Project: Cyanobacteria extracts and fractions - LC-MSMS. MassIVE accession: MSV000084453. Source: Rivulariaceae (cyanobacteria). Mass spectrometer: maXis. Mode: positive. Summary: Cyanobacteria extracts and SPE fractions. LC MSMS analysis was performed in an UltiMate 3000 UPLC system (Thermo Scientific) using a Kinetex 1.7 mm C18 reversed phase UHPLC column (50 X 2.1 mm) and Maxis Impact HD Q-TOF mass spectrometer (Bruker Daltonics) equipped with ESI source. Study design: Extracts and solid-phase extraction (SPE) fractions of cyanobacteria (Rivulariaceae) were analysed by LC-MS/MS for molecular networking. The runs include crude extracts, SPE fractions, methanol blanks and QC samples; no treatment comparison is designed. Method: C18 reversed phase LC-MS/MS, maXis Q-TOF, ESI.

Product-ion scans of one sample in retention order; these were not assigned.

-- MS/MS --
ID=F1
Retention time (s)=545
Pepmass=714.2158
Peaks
355.061 : 999
711.168 : 716
299.050 : 456
712.166 : 402
356.062 : 309
223.046 : 268
371.091 : 267
357.058 : 223
237.063 : 215
429.083 : 212
359.019 : 186
225.026 : 151
284.997 : 147
297.069 : 139
281.035 : 128
300.049 : 123
430.083 : 110
341.008 : 109

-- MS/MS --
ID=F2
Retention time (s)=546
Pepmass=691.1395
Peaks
691.140 : 999
357.059 : 36
223.046 : 31
355.060 : 29
299.050 : 27
301.047 : 26
356.062 : 21
300.051 : 17
225.039 : 17
224.046 : 15
281.038 : 10
431.080 : 10
358.059 : 10
283.036 : 9
282.038 : 8
226.027 : 7
284.996 : 7
373.089 : 7

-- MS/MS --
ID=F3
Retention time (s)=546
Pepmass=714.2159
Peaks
355.060 : 999
237.063 : 456
359.019 : 364
299.049 : 316
429.083 : 267
371.093 : 257
356.060 : 250
223.046 : 231
284.997 : 197
711.170 : 175
357.060 : 145
341.008 : 126
225.025 : 108
281.037 : 107
360.021 : 101
430.082 : 101
297.070 : 97
238.063 : 91

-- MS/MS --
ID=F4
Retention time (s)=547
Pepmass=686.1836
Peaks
355.060 : 999
299.049 : 770
223.046 : 710
356.061 : 341
225.025 : 336
281.037 : 289
429.082 : 206
300.050 : 204
357.059 : 199
284.996 : 194
371.092 : 191
359.020 : 179
297.070 : 164
224.047 : 156
301.047 : 112
430.084 : 95
282.039 : 82
266.985 : 75

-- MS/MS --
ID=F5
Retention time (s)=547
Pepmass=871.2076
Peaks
871.206 : 999
869.222 : 38
355.061 : 37
237.062 : 33
356.060 : 24
357.059 : 18
707.170 : 18
429.083 : 17
359.020 : 17
299.049 : 16
167.030 : 14
430.083 : 13
238.063 : 12
301.049 : 12
360.020 : 11
431.080 : 10
708.179 : 10
239.064 : 10

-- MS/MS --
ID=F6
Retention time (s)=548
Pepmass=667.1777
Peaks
359.019 : 999
341.008 : 435
355.060 : 395
360.020 : 311
225.025 : 275
429.083 : 257
239.078 : 257
284.996 : 230
299.049 : 220
149.019 : 204
361.018 : 183
167.032 : 171
221.066 : 142
342.008 : 136
356.061 : 131
430.083 : 112
73.011 : 98
147.040 : 95

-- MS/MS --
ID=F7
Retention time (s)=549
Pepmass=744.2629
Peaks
237.062 : 999
299.049 : 839
359.018 : 410
238.064 : 398
355.061 : 371
239.075 : 358
149.020 : 302
281.038 : 273
167.032 : 267
300.049 : 260
225.025 : 199
163.037 : 191
181.049 : 187
415.030 : 187
221.066 : 176
429.082 : 176
341.007 : 173
301.047 : 170

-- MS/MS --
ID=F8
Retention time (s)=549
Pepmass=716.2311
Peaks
355.060 : 999
237.062 : 841
359.019 : 516
299.049 : 370
356.061 : 347
429.082 : 316
284.996 : 280
371.092 : 229
341.008 : 220
223.046 : 202
357.058 : 195
238.063 : 177
360.020 : 166
281.038 : 153
430.084 : 139
225.025 : 132
266.984 : 111
300.050 : 104

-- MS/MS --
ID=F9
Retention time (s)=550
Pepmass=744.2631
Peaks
237.063 : 999
299.049 : 480
238.063 : 370
355.061 : 268
239.074 : 263
163.037 : 253
359.019 : 248
181.050 : 224
281.039 : 222
167.033 : 214
149.020 : 211
225.025 : 174
300.049 : 163
301.047 : 143
356.061 : 139
429.084 : 122
221.066 : 120
360.018 : 104

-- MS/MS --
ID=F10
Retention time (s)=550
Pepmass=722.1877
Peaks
722.188 : 999
357.059 : 106
237.063 : 78
358.059 : 75
356.061 : 72
239.061 : 62
238.063 : 59
355.061 : 57
361.017 : 54
359.020 : 45
299.049 : 39
301.048 : 38
360.020 : 36
431.081 : 34
362.018 : 33
432.080 : 30
300.050 : 29
284.996 : 26

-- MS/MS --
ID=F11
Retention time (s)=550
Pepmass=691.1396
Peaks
691.139 : 999
357.057 : 74
356.061 : 41
362.016 : 40
361.018 : 39
360.020 : 35
358.057 : 34
355.062 : 33
359.020 : 31
431.082 : 29
225.028 : 27
223.046 : 26
373.094 : 21
286.994 : 20
300.049 : 20
344.007 : 20
299.048 : 20
363.016 : 19

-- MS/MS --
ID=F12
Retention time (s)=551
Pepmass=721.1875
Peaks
721.187 : 999
237.062 : 146
357.059 : 138
355.061 : 98
356.061 : 85
239.062 : 76
361.017 : 71
359.019 : 64
238.064 : 59
299.050 : 55
431.081 : 52
284.997 : 46
360.020 : 45
301.048 : 43
358.059 : 40
373.090 : 36
223.046 : 34
300.050 : 32

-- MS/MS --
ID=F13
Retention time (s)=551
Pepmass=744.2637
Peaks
237.063 : 999
299.049 : 976
355.061 : 538
359.018 : 521
239.074 : 360
281.037 : 344
238.063 : 336
300.049 : 326
149.019 : 319
225.026 : 269
167.032 : 250
163.037 : 248
429.082 : 239
356.061 : 230
284.997 : 203
360.022 : 202
301.047 : 197
415.032 : 188

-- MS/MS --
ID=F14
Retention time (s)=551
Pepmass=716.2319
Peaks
355.060 : 999
237.063 : 832
359.020 : 496
299.049 : 370
356.061 : 359
429.082 : 324
284.996 : 267
371.092 : 250
223.046 : 191
341.008 : 189
357.059 : 186
238.064 : 180
360.020 : 161
225.025 : 144
430.084 : 133
281.038 : 105
361.017 : 99
300.050 : 95

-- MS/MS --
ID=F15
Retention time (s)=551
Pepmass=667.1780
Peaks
359.020 : 999
341.007 : 393
360.020 : 330
225.026 : 311
239.078 : 304
355.061 : 253
167.033 : 245
284.996 : 230
429.082 : 225
149.020 : 219
361.018 : 202
299.049 : 196
73.011 : 147
221.066 : 130
342.009 : 121
266.985 : 93
356.061 : 92
430.083 : 85

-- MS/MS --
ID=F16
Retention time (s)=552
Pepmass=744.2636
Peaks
299.049 : 999
359.019 : 532
167.032 : 393
355.061 : 355
415.030 : 319
281.037 : 296
239.076 : 293
149.019 : 258
225.025 : 238
237.063 : 234
300.051 : 211
360.019 : 189
221.066 : 181
429.082 : 173
341.008 : 163
356.061 : 136
301.050 : 135
361.018 : 135

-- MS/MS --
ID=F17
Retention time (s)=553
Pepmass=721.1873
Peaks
721.187 : 999
357.059 : 117
237.062 : 115
355.061 : 70
356.061 : 68
361.018 : 60
431.081 : 55
239.061 : 50
238.063 : 46
359.020 : 41
299.051 : 40
358.059 : 39
301.048 : 38
360.020 : 36
373.088 : 29
430.084 : 26
429.081 : 26
371.092 : 26

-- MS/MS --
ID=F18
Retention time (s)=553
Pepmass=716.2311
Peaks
355.061 : 999
237.063 : 840
359.019 : 508
356.062 : 371
299.049 : 368
429.082 : 336
284.996 : 271
371.092 : 234
357.059 : 194
223.046 : 189
238.064 : 179
341.007 : 177
360.020 : 177
430.083 : 164
225.026 : 125
281.037 : 122
300.049 : 95
372.093 : 92

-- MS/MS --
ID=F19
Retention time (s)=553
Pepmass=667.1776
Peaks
359.019 : 999
341.008 : 382
355.060 : 353
360.020 : 338
239.078 : 277
225.025 : 262
429.083 : 258
149.020 : 207
299.049 : 204
361.018 : 198
284.996 : 192
167.032 : 183
221.067 : 124
430.082 : 123
342.008 : 123
356.061 : 116
73.011 : 103
147.040 : 85

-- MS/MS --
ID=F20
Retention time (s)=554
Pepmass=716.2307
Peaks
355.061 : 999
237.062 : 895
359.019 : 523
299.050 : 412
356.061 : 358
429.082 : 312
284.996 : 306
371.092 : 223
223.046 : 216
357.059 : 214
238.063 : 198
341.007 : 195
360.020 : 162
281.038 : 141
225.026 : 141
430.084 : 136
300.050 : 117
361.017 : 112

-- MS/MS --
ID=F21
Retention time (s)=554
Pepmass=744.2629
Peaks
299.049 : 999
359.018 : 567
239.078 : 384
167.032 : 378
149.019 : 361
300.050 : 338
281.038 : 333
355.061 : 280
415.029 : 257
237.063 : 238
360.020 : 221
301.046 : 216
225.024 : 203
344.967 : 187
341.009 : 169
221.066 : 158
147.040 : 153
284.997 : 138

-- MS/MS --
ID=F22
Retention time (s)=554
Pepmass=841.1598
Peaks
841.159 : 999
356.063 : 11
355.062 : 11
357.057 : 9
476.998 : 8
299.049 : 8
565.070 : 6
781.196 : 6
475.999 : 5
782.194 : 5

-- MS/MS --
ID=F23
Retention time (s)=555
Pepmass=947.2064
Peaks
947.205 : 999
355.061 : 25
945.244 : 22
299.049 : 19
359.022 : 19
415.031 : 18
944.238 : 17
781.188 : 16
361.016 : 14
360.021 : 14
417.027 : 12
429.084 : 12
416.031 : 11
239.077 : 11
357.041 : 10
341.008 : 9
356.061 : 9
167.033 : 9

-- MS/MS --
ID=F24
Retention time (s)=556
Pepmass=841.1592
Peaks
841.159 : 999
476.998 : 9
355.060 : 8
356.060 : 8
357.060 : 8
565.069 : 7
299.049 : 6
167.032 : 5

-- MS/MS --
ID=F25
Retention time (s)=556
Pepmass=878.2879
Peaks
541.119 : 999
355.061 : 626
542.119 : 469
467.098 : 348
433.070 : 315
543.116 : 309
359.046 : 307
356.060 : 302
299.049 : 297
239.078 : 196
357.058 : 186
468.099 : 136
371.092 : 129
429.082 : 126
615.138 : 120
544.118 : 116
434.069 : 110
149.020 : 100

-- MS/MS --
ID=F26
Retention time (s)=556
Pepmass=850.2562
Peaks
355.060 : 999
371.092 : 369
356.061 : 353
359.019 : 295
299.049 : 295
429.082 : 246
223.046 : 203
357.059 : 191
284.996 : 145
372.093 : 129
281.037 : 116
341.008 : 115
445.114 : 108
430.083 : 102
360.020 : 95
297.070 : 82
300.050 : 81
373.086 : 80

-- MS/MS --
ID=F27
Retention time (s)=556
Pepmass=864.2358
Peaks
861.207 : 999
862.205 : 435
860.208 : 384
355.060 : 274
475.001 : 141
223.045 : 133
864.233 : 132
299.051 : 128
356.062 : 125
149.020 : 105
563.074 : 94
359.019 : 93
371.093 : 88
418.987 : 87
415.030 : 86
489.050 : 82
564.076 : 75
239.079 : 73

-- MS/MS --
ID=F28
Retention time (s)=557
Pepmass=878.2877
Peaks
541.118 : 999
355.060 : 795
542.120 : 523
356.062 : 445
299.049 : 390
467.097 : 366
433.069 : 352
359.046 : 351
543.116 : 336
239.078 : 290
357.060 : 235
371.092 : 170
429.083 : 170
300.050 : 140
225.025 : 139
221.067 : 136
468.098 : 135
149.020 : 129

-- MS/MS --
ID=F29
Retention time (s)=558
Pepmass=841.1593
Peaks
841.159 : 999
355.060 : 12
357.062 : 9
476.000 : 8
356.062 : 8
299.052 : 7
491.050 : 6
419.981 : 6
421.983 : 5
476.998 : 5

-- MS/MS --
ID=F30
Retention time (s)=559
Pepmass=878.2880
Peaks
541.119 : 999
355.060 : 834
542.120 : 477
299.049 : 426
356.062 : 406
467.097 : 381
543.117 : 376
359.046 : 373
433.069 : 344
357.058 : 272
239.078 : 263
468.097 : 175
429.083 : 170
371.093 : 165
225.025 : 151
300.051 : 142
281.037 : 135
544.117 : 132
